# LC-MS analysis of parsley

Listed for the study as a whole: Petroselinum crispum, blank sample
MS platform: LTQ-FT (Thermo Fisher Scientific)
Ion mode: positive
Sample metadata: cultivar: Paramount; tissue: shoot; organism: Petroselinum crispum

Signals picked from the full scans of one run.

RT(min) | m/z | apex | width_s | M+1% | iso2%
5.14 | 183.0861 | 2.4e4 | 92 | - | -
5.28 | 172.1694 | 3.0e4 | 37 | 11 | -
5.37 | 391.2835 | 4.7e4 | 255 | - | -
5.42 | 227.9825 | 1.5e4 | 251 | - | -
5.85 | 266.2322 | 1.8e4 | 253 | - | -
6.15 | 199.9876 | 1.8e4 | 229 | - | -
6.55 | 249.2057 | 2.6e4 | 260 | - | -
8.13 | 324.2061 | 2.8e4 | 260 | - | -
8.46 | 436.3411 | 2.7e4 | 240 | - | -
9.59 | 394.9732 | 6.1e4 | 49 | - | -
9.59 | 353.9473 | 5.6e4 | 15 | - | -
9.67 | 423.9539 | 6.7e4 | 43 | - | -
9.71 | 194.0589 | 4.6e4 | 25 | - | -
9.74 | 267.0125 | 1.8e5 | 43 | - | -
9.74 | 282.9896 | 8.5e4 | 39 | - | -
9.74 | 371.9576 | 4.8e4 | 25 | - | -
9.74 | 553.9140 | 4.4e4 | 15 | - | -
9.78 | 174.0243 | 5.9e4 | 42 | - | -
9.78 | 218.9834 | 5.9e4 | 46 | - | -
9.78 | 440.9318 | 5.7e4 | 43 | - | -
9.78 | 315.7330 | 5.6e4 | 28 | - | -
9.83 | 146.0297 | 3.5e4 | 55 | - | -
9.88 | 439.9325 | 1.1e5 | 37 | - | -
9.88 | 169.0456 | 9.6e4 | 49 | - | -
9.88 | 239.9664 | 8.8e4 | 39 | - | -
9.88 | 171.9912 | 8.0e4 | 26 | - | -
9.88 | 255.9439 | 5.5e4 | 24 | - | -
9.88 | 153.0325 | 4.9e4 | 24 | - | -
9.94 | 208.0392 | 1.9e5 | 38 | - | -
9.94 | 266.0163 | 1.8e5 | 43 | - | -
9.94 | 296.9707 | 1.7e5 | 30 | - | -
9.94 | 190.0021 | 1.5e5 | 35 | - | -
9.94 | 234.9609 | 1.3e5 | 39 | - | -
9.94 | 283.0258 | 8.9e4 | 47 | - | -
9.94 | 382.4495 | 8.0e4 | 21 | - | -
9.94 | 369.9235 | 7.9e4 | 38 | - | -
9.94 | 143.9967 | 5.8e4 | 26 | - | -
9.94 | 210.0719 | 5.4e4 | 41 | - | -
9.94 | 162.0070 | 5.1e4 | 35 | - | -
9.99 | 185.0231 | 1.1e5 | 26 | - | -
9.99 | 483.9028 | 9.9e4 | 36 | 48 | -
9.99 | 334.8652 | 8.0e4 | 28 | - | -
9.99 | 390.4369 | 7.9e4 | 21 | - | -
9.99 | 285.9725 | 7.9e4 | 21 | - | -
9.99 | 447.4254 | 5.8e4 | 17 | - | -
9.99 | 217.9974 | 3.9e4 | 26 | - | -
10.05 | 299.0031 | 7.1e4 | 49 | - | -
10.05 | 273.9539 | 5.5e4 | 35 | - | -
10.05 | 499.8820 | 5.4e4 | 29 | - | -
10.05 | 301.9500 | 5.3e4 | 24 | - | -
10.05 | 199.0384 | 5.2e4 | 36 | - | -
10.05 | 122.5470 | 3.7e4 | 26 | - | -
10.32 | 324.2063 | 2.8e4 | 31 | - | -
10.45 | 249.2058 | 1.7e4 | 31 | - | -
10.45 | 172.1693 | 1.7e4 | 31 | - | -
10.51 | 391.2834 | 2.8e4 | 36 | 27 | -
10.51 | 147.1125 | 2.5e4 | 16 | - | -
10.72 | 390.9462 | 2.0e4 | 23 | - | -
10.72 | 404.8283 | 1.7e4 | 17 | - | -
10.80 | 287.1618 | 4.5e4 | 62 | - | -
10.80 | 695.6827 | 2.7e4 | 29 | - | -
10.97 | 636.6433 | 1.2e5 | 20 | - | -
10.97 | 384.7593 | 9.1e4 | 15 | - | -
10.97 | 548.6901 | 8.4e4 | 31 | - | -
10.97 | 632.6476 | 7.7e4 | 24 | - | -
10.97 | 204.0256 | 1.9e4 | 41 | - | -
10.97 | 245.1149 | 1.8e4 | 48 | - | -
11.05 | 802.5701 | 1.7e5 | 20 | 24 | 59
11.05 | 886.5303 | 1.2e5 | 20 | - | -
11.05 | 552.6827 | 1.2e5 | 20 | - | -
11.05 | 720.6047 | 1.1e5 | 24 | - | -
11.05 | 888.5290 | 8.1e4 | 20 | - | -
11.05 | 1056.4548 | 3.8e4 | 27 | - | -
11.05 | 954.5237 | 2.7e4 | 41 | - | -
11.14 | 325.1768 | 2.2e4 | 52 | - | -
11.21 | 442.7962 | 1.3e5 | 28 | - | -
11.21 | 610.7186 | 1.3e5 | 28 | - | -
11.21 | 358.8347 | 1.2e5 | 33 | - | -
11.21 | 694.6807 | 1.1e5 | 28 | - | -
11.21 | 526.7576 | 1.1e5 | 37 | - | -
11.21 | 778.6435 | 1.0e5 | 24 | - | -
11.21 | 862.6051 | 9.8e4 | 28 | - | -
11.21 | 780.6424 | 7.5e4 | 49 | - | -
11.21 | 864.6017 | 7.3e4 | 48 | - | -
11.21 | 612.7169 | 7.0e4 | 52 | - | -
11.21 | 696.6792 | 6.1e4 | 53 | - | -
11.21 | 528.7559 | 6.0e4 | 28 | - | -
11.21 | 946.5651 | 5.8e4 | 44 | - | -
11.21 | 542.8271 | 5.7e4 | 12 | - | -
11.21 | 703.6666 | 5.2e4 | 41 | 56 | -
11.21 | 661.6850 | 4.9e4 | 44 | - | -
11.21 | 660.6846 | 4.7e4 | 39 | - | -
11.21 | 444.7940 | 4.7e4 | 28 | - | -
11.21 | 787.6249 | 4.6e4 | 19 | - | -
11.21 | 744.6460 | 4.5e4 | 36 | - | -
11.21 | 618.7129 | 4.3e4 | 31 | - | -
11.21 | 871.5835 | 4.2e4 | 17 | - | -
11.21 | 628.1955 | 3.7e4 | 34 | - | -
11.21 | 830.6028 | 3.1e4 | 44 | - | -
11.21 | 577.7234 | 2.9e4 | 27 | - | -
11.21 | 190.9120 | 2.7e4 | 48 | - | -
11.28 | 668.6737 | 1.5e5 | 43 | - | -
11.28 | 585.7123 | 1.1e5 | 43 | - | -
11.28 | 754.6311 | 9.7e4 | 23 | - | -
11.28 | 274.8733 | 9.4e4 | 37 | - | -
11.28 | 921.5544 | 7.8e4 | 43 | - | -
11.28 | 745.6465 | 5.5e4 | 41 | - | -
11.28 | 619.7059 | 5.4e4 | 24 | - | -
11.28 | 429.2408 | 3.8e4 | 68 | - | -
11.28 | 872.5791 | 3.8e4 | 19 | - | -
11.28 | 955.5479 | 3.1e4 | 28 | 95 | -
11.28 | 788.6183 | 3.0e4 | 16 | - | -
11.28 | 170.9281 | 2.7e4 | 49 | - | -
11.28 | 1030.5196 | 2.7e4 | 41 | - | -
11.28 | 377.8082 | 2.1e4 | 43 | - | -
11.28 | 207.8891 | 1.9e4 | 27 | - | -
11.35 | 716.6193 | 1.8e5 | 19 | - | -
11.35 | 970.5032 | 9.1e4 | 15 | - | -
11.35 | 671.6605 | 8.4e4 | 32 | - | -
11.35 | 839.5828 | 7.6e4 | 15 | - | -
11.35 | 755.6228 | 6.7e4 | 23 | - | -
11.35 | 662.6837 | 4.0e4 | 44 | - | -
11.35 | 674.6494 | 3.8e4 | 34 | - | -
11.35 | 782.6264 | 1.9e4 | 19 | - | -
11.40 | 380.7745 | 2.0e5 | 18 | - | -
11.40 | 800.5848 | 1.8e5 | 11 | - | -
11.40 | 594.7036 | 1.8e5 | 18 | - | -
11.40 | 714.6461 | 1.7e5 | 23 | - | -
11.40 | 798.6088 | 1.6e5 | 23 | - | -
11.40 | 882.5686 | 1.5e5 | 32 | - | -
11.40 | 968.5108 | 1.3e5 | 23 | - | -
11.40 | 718.6166 | 1.3e5 | 15 | - | -
11.40 | 840.5769 | 9.7e4 | 15 | 57 | -
11.40 | 672.6530 | 9.5e4 | 11 | - | -
11.40 | 756.6157 | 9.5e4 | 19 | - | -
11.40 | 715.6336 | 5.4e4 | 38 | - | -
11.40 | 1130.4520 | 5.3e4 | 38 | - | -
11.40 | 883.5523 | 4.8e4 | 34 | - | -
11.40 | 1008.5033 | 4.8e4 | 19 | - | -
11.40 | 360.8323 | 3.2e4 | 44 | - | -
11.40 | 627.2003 | 2.3e4 | 42 | - | -
11.46 | 669.6729 | 1.8e5 | 43 | 61 | -
11.46 | 630.6894 | 1.8e5 | 27 | - | -
11.46 | 168.9300 | 1.5e5 | 54 | - | -
11.46 | 546.7286 | 1.3e5 | 32 | - | -
11.46 | 753.6310 | 1.3e5 | 19 | - | -
11.46 | 1048.4943 | 1.2e5 | 43 | 29 | 52
11.46 | 462.7669 | 1.2e5 | 27 | - | -
11.46 | 584.7139 | 1.2e5 | 38 | - | -
11.46 | 837.5912 | 1.1e5 | 43 | - | -
11.46 | 1046.4942 | 1.0e5 | 38 | 58 | -
11.46 | 836.5936 | 7.7e4 | 48 | - | -
11.46 | 378.8054 | 7.0e4 | 34 | - | -
11.46 | 586.7106 | 6.1e4 | 42 | - | -
11.46 | 294.8426 | 5.2e4 | 37 | - | -
11.46 | 1052.4767 | 4.0e4 | 38 | - | -
11.46 | 567.8347 | 2.9e4 | 22 | - | -
11.46 | 837.0941 | 2.4e4 | 23 | - | -
11.53 | 622.6794 | 7.2e4 | 18 | - | -
11.53 | 227.1154 | 6.3e4 | 13 | - | -
11.62 | 219.0265 | 1.3e5 | 12 | - | -
11.78 | 564.1432 | 8.6e4 | 16 | - | -
11.83 | 184.0732 | 1.3e5 | 16 | - | -
11.87 | 382.0833 | 3.7e4 | 33 | - | -
11.91 | 243.1823 | 7.6e4 | 13 | - | -
12.03 | 462.1779 | 5.2e4 | 13 | - | -
12.03 | 294.1289 | 4.9e4 | 11 | - | -
12.13 | 543.1303 | 8.4e4 | 14 | - | -
12.22 | 302.1437 | 6.3e4 | 13 | - | -
12.26 | 309.1281 | 9.5e4 | 20 | - | -
12.26 | 520.1857 | 6.7e4 | 10 | - | -
12.31 | 418.0771 | 6.7e4 | 12 | - | -
12.31 | 223.0400 | 5.2e4 | 21 | - | -
12.31 | 272.1331 | 5.1e4 | 10 | - | -
12.31 | 411.0900 | 4.4e4 | 18 | - | -
12.39 | 266.1229 | 8.2e4 | 15 | - | -
12.47 | 725.2095 | 1.8e5 | 26 | 25 | -
12.47 | 706.2944 | 9.3e4 | 13 | - | -
12.47 | 281.0628 | 7.3e4 | 27 | - | -
12.47 | 310.1119 | 3.3e4 | 15 | - | -
12.52 | 359.1407 | 2.9e4 | 19 | - | -
12.57 | 705.1816 | 8.0e4 | 12 | - | -
12.57 | 198.0971 | 7.0e4 | 15 | - | -
12.57 | 386.1657 | 5.9e4 | 12 | - | -
12.61 | 649.2185 | 1.9e5 | 15 | - | -
12.61 | 505.1756 | 1.8e5 | 17 | 18 | -
12.61 | 669.2425 | 1.8e5 | 15 | - | -
12.61 | 1026.3704 | 1.5e5 | 12 | 59 | -
12.61 | 204.0865 | 1.5e5 | 28 | - | -
12.61 | 864.3174 | 1.3e5 | 17 | 34 | -
12.61 | 704.2789 | 8.8e4 | 21 | - | -
12.61 | 177.0616 | 6.3e4 | 16 | - | -
12.61 | 249.0366 | 6.0e4 | 39 | - | -
12.61 | 203.1501 | 5.8e4 | 13 | - | -
12.61 | 684.2549 | 5.3e4 | 12 | - | -
12.61 | 277.0317 | 5.3e4 | 29 | - | -
12.61 | 441.1014 | 5.0e4 | 11 | - | -
12.61 | 650.2123 | 3.9e4 | 10 | - | -
12.65 | 343.1228 | 1.7e5 | 17 | - | -
12.65 | 723.1930 | 1.1e5 | 18 | - | -
12.65 | 487.1649 | 9.4e4 | 14 | - | -
12.65 | 402.1617 | 3.3e4 | 8 | - | -
12.65 | 165.0758 | 2.5e4 | 14 | - | -
12.68 | 659.2591 | 1.9e5 | 12 | - | -
12.68 | 681.2309 | 1.3e5 | 14 | - | -
12.68 | 857.2534 | 1.2e5 | 12 | 32 | -
12.68 | 651.2474 | 5.7e4 | 16 | - | -
12.68 | 384.1500 | 3.8e4 | 11 | - | -
12.68 | 207.0862 | 3.6e4 | 29 | - | -
12.72 | 153.0756 | 7.1e4 | 16 | - | -
12.72 | 521.1929 | 6.7e4 | 19 | - | -
12.72 | 163.0599 | 5.7e4 | 42 | - | -
12.72 | 639.2359 | 4.7e4 | 10 | - | -
12.75 | 332.1548 | 1.5e5 | 16 | - | -
12.75 | 629.2491 | 1.1e5 | 12 | - | -
12.75 | 695.2016 | 9.1e4 | 19 | - | -
12.75 | 462.1795 | 6.3e4 | 16 | - | -
12.75 | 697.2133 | 6.0e4 | 9 | - | -
12.78 | 246.1446 | 4.3e4 | 8 | - | -
12.78 | 191.1022 | 3.6e4 | 12 | - | -
12.81 | 225.0966 | 6.8e4 | 131 | - | -
12.81 | 221.0659 | 2.3e4 | 21 | - | -
12.84 | 475.2117 | 6.0e4 | 8 | - | -
12.84 | 627.2329 | 3.3e4 | 16 | - | -
12.84 | 1190.4372 | 2.6e4 | 10 | - | -
12.88 | 330.1389 | 1.5e5 | 12 | - | -
12.88 | 323.0735 | 1.0e5 | 12 | - | -
12.88 | 473.1975 | 8.3e4 | 10 | - | -
12.88 | 302.1438 | 4.0e4 | 16 | - | -
12.88 | 161.0918 | 3.4e4 | 10 | - | -
12.92 | 693.1853 | 1.3e5 | 10 | - | -
12.92 | 519.1783 | 7.9e4 | 27 | - | -
12.92 | 279.0477 | 1.7e4 | 12 | - | -
12.97 | 618.2339 | 2.0e5 | 13 | - | -
12.97 | 295.1021 | 8.3e4 | 18 | - | -
12.97 | 285.1179 | 4.7e4 | 19 | - | -
12.97 | 446.1843 | 4.4e4 | 13 | - | -
13.01 | 1189.4194 | 5.4e4 | 33 | - | -
13.06 | 867.2316 | 6.5e4 | 21 | - | -
13.10 | 307.1020 | 1.1e5 | 18 | - | -
13.10 | 687.1805 | 9.6e4 | 15 | - | -
13.10 | 666.2449 | 8.5e4 | 21 | - | -
13.10 | 416.1751 | 4.4e4 | 27 | - | -
13.10 | 271.0808 | 2.0e4 | 16 | - | -
13.14 | 1027.3576 | 1.4e5 | 23 | 36 | -
13.14 | 811.2691 | 9.9e4 | 10 | 39 | -
13.14 | 829.2795 | 6.6e4 | 18 | - | -
13.14 | 384.1492 | 6.4e4 | 23 | - | -
13.14 | 365.1053 | 4.5e4 | 32 | - | -
13.14 | 828.3083 | 3.6e4 | 18 | - | -
13.14 | 402.1609 | 2.9e4 | 24 | - | -
13.19 | 504.1912 | 2.0e5 | 18 | - | -
13.19 | 525.1213 | 1.8e5 | 21 | - | -
13.19 | 847.2929 | 1.0e5 | 23 | 31 | -
13.19 | 523.1769 | 6.4e4 | 21 | - | -
13.19 | 426.1603 | 4.0e4 | 10 | - | -
13.19 | 1198.4202 | 3.2e4 | 21 | 122 | -
13.23 | 705.1835 | 1.9e5 | 23 | 27 | -
13.23 | 846.3076 | 6.7e4 | 21 | - | -
13.23 | 1026.3691 | 5.9e4 | 32 | - | -
13.23 | 1189.4005 | 4.4e4 | 18 | - | -
13.23 | 523.2222 | 4.3e4 | 23 | - | -
13.23 | 432.1710 | 3.3e4 | 31 | - | -
13.23 | 1008.3617 | 3.1e4 | 15 | - | -
13.23 | 259.0809 | 2.1e4 | 18 | - | -
13.27 | 684.2545 | 1.5e5 | 26 | - | -
13.27 | 524.2160 | 1.5e4 | 10 | - | -
13.32 | 476.1645 | 3.5e4 | 21 | - | -
13.32 | 198.1854 | 1.7e4 | 17 | - | -
13.36 | 593.1917 | 1.9e5 | 17 | - | -
13.36 | 1065.3085 | 1.7e5 | 19 | 38 | -
13.36 | 489.1941 | 1.5e5 | 35 | - | -
13.36 | 712.1990 | 3.5e4 | 11 | - | -
13.36 | 448.1667 | 3.0e4 | 15 | - | -
13.36 | 886.2511 | 2.7e4 | 15 | - | -
13.41 | 738.1505 | 8.6e4 | 19 | 26 | -
13.41 | 783.2150 | 5.2e4 | 24 | - | -
13.41 | 610.2210 | 3.8e4 | 11 | - | -
13.41 | 172.1695 | 2.1e4 | 47 | - | -
13.46 | 864.3166 | 1.1e5 | 27 | - | -
13.46 | 1227.3566 | 4.0e4 | 17 | - | -
13.46 | 222.0970 | 3.6e4 | 19 | - | -
13.46 | 145.0494 | 3.6e4 | 82 | - | -
13.51 | 588.0958 | 5.8e4 | 16 | - | -
13.56 | 231.0262 | 1.1e5 | 18 | - | -
13.56 | 147.0762 | 2.6e4 | 27 | - | -
13.63 | 234.0969 | 1.9e5 | 15 | - | -
13.63 | 630.1066 | 9.5e4 | 15 | - | -
13.63 | 210.0970 | 8.9e4 | 18 | - | -
13.63 | 607.1705 | 6.1e4 | 15 | - | -
13.63 | 252.1073 | 4.4e4 | 18 | - | -
13.63 | 291.0477 | 3.5e4 | 18 | - | -
13.63 | 399.1131 | 3.0e4 | 26 | - | -
13.67 | 255.0973 | 5.6e4 | 12 | - | -
13.67 | 624.1970 | 4.3e4 | 15 | - | -
13.67 | 253.1279 | 3.0e4 | 12 | - | -
13.67 | 356.4505 | 2.4e4 | 26 | - | -
13.71 | 167.0913 | 8.4e4 | 17 | - | -
13.76 | 225.0603 | 1.2e5 | 23 | - | -
13.76 | 163.0598 | 2.8e4 | 26 | - | -
13.76 | 247.0428 | 2.6e4 | 11 | - | -
13.76 | 249.2060 | 1.6e4 | 32 | - | -
13.81 | 207.0497 | 1.7e5 | 26 | - | -
13.81 | 487.0685 | 1.1e5 | 13 | - | -
13.81 | 190.1435 | 6.4e4 | 10 | - | -
13.81 | 224.0762 | 3.8e4 | 19 | - | -
13.81 | 513.1201 | 3.2e4 | 29 | - | -
13.85 | 189.0391 | 5.6e4 | 22 | - | -
13.85 | 492.1925 | 3.9e4 | 34 | - | -
13.85 | 372.1123 | 3.1e4 | 13 | - | -
13.88 | 286.1124 | 4.3e4 | 14 | - | -
13.94 | 270.1178 | 8.7e4 | 30 | - | -
13.94 | 330.1377 | 5.8e4 | 14 | - | -
13.94 | 372.1493 | 4.6e4 | 19 | - | -
13.99 | 645.1603 | 1.4e5 | 16 | - | -
13.99 | 137.0806 | 1.2e5 | 14 | - | -
13.99 | 368.1547 | 7.6e4 | 17 | - | -
13.99 | 263.0523 | 5.6e4 | 19 | - | -
13.99 | 178.1070 | 3.5e4 | 16 | - | -
13.99 | 295.1019 | 2.4e4 | 28 | - | -
14.03 | 621.1826 | 1.6e5 | 10 | - | -
14.03 | 284.0971 | 1.0e5 | 18 | - | -
14.03 | 310.1136 | 5.8e4 | 13 | - | -
14.03 | 386.1663 | 5.4e4 | 10 | - | -
14.08 | 300.1648 | 1.8e5 | 10 | - | -
14.08 | 340.1229 | 1.6e5 | 10 | - | -
14.08 | 242.1232 | 1.4e5 | 16 | - | -
14.08 | 646.1711 | 1.1e5 | 10 | - | -
14.08 | 356.1186 | 1.1e5 | 15 | - | -
14.08 | 252.1078 | 1.1e5 | 14 | - | -
14.08 | 305.0266 | 9.1e4 | 18 | - | -
14.08 | 484.1001 | 8.0e4 | 10 | - | -
14.08 | 286.1491 | 7.2e4 | 15 | - | -
14.12 | 356.1917 | 1.9e5 | 11 | - | -
14.12 | 460.2016 | 1.3e5 | 20 | - | -
14.12 | 314.1440 | 1.2e5 | 15 | - | -
14.12 | 356.1540 | 1.2e5 | 13 | - | -
14.12 | 335.0735 | 1.1e5 | 10 | - | -
14.12 | 254.1230 | 5.6e4 | 20 | - | -
14.17 | 226.0920 | 5.1e4 | 16 | - | -
14.21 | 247.0212 | 5.5e4 | 15 | - | -
14.21 | 228.1075 | 3.8e4 | 13 | - | -
14.24 | 215.1388 | 2.7e4 | 24 | - | -
14.29 | 190.0709 | 4.2e4 | 11 | - | -
14.29 | 253.0653 | 3.4e4 | 15 | - | -
14.29 | 280.1386 | 1.7e4 | 18 | - | -
14.33 | 229.1546 | 4.7e4 | 46 | - | -
14.33 | 184.0895 | 2.8e4 | 37 | - | -
14.33 | 147.0762 | 1.8e4 | 92 | - | -
14.38 | 381.0427 | 2.0e4 | 26 | - | -
14.42 | 664.2280 | 3.4e4 | 50 | - | -
14.46 | 322.1126 | 1.5e5 | 26 | 12 | -
14.46 | 346.0861 | 3.6e4 | 39 | - | -
14.50 | 250.0917 | 4.0e4 | 24 | - | -
14.50 | 344.0903 | 2.8e4 | 27 | - | -
14.50 | 323.1806 | 1.7e4 | 28 | - | -
14.50 | 187.0236 | 1.6e4 | 17 | - | -
14.55 | 447.0161 | 1.4e5 | 21 | 17 | -
14.55 | 205.0339 | 3.1e4 | 21 | - | -
14.55 | 352.0871 | 3.1e4 | 27 | - | -
14.55 | 351.1017 | 2.6e4 | 21 | - | -
14.55 | 223.0449 | 2.3e4 | 20 | - | -
14.55 | 601.0678 | 2.1e4 | 31 | - | -
14.61 | 206.1021 | 4.1e4 | 41 | - | -
14.67 | 448.0847 | 1.9e4 | 20 | - | -
14.73 | 356.0800 | 3.6e4 | 23 | - | -
14.73 | 251.1592 | 1.5e4 | 27 | - | -
14.84 | 241.1544 | 4.4e4 | 42 | - | -
14.84 | 352.1711 | 4.1e4 | 49 | - | -
14.84 | 355.1524 | 2.2e4 | 20 | - | -
14.84 | 649.2189 | 2.1e4 | 43 | - | -
14.84 | 150.0581 | 2.0e4 | 20 | - | -
14.89 | 357.1486 | 3.6e4 | 23 | - | -
14.89 | 666.2436 | 3.3e4 | 48 | - | -
14.89 | 489.1925 | 2.1e4 | 67 | - | -
14.89 | 244.0582 | 1.8e4 | 40 | - | -
14.93 | 494.1688 | 4.5e4 | 16 | - | -
14.93 | 152.0538 | 4.1e4 | 20 | - | -
14.93 | 492.1740 | 2.7e4 | 20 | - | -
14.97 | 382.0824 | 6.4e4 | 75 | - | -
14.97 | 531.0628 | 2.9e4 | 37 | - | -
14.97 | 376.1075 | 1.5e4 | 20 | - | -
15.00 | 200.1126 | 3.7e4 | 169 | - | -
15.00 | 383.0770 | 3.4e4 | 76 | - | -
15.00 | 343.1230 | 1.8e4 | 109 | - | -
15.00 | 687.1688 | 1.7e4 | 26 | - | -
15.06 | 221.0416 | 2.8e4 | 48 | - | -
15.06 | 490.1740 | 2.5e4 | 68 | - | -
15.06 | 365.1045 | 1.8e4 | 113 | - | -
15.06 | 381.0433 | 1.7e4 | 28 | - | -
15.12 | 702.2643 | 8.3e4 | 99 | 29 | -
15.20 | 723.1935 | 6.5e4 | 65 | 28 | -
15.20 | 704.2176 | 2.8e4 | 72 | - | -
15.20 | 286.0919 | 1.6e4 | 136 | - | -
15.35 | 228.1076 | 1.8e4 | 80 | - | -
15.41 | 429.0324 | 1.9e4 | 47 | - | -
15.47 | 573.1054 | 7.0e4 | 51 | - | -
15.47 | 589.0678 | 6.3e4 | 60 | - | -
15.47 | 931.1795 | 1.6e4 | 52 | - | -
15.53 | 552.1759 | 6.0e4 | 55 | - | -
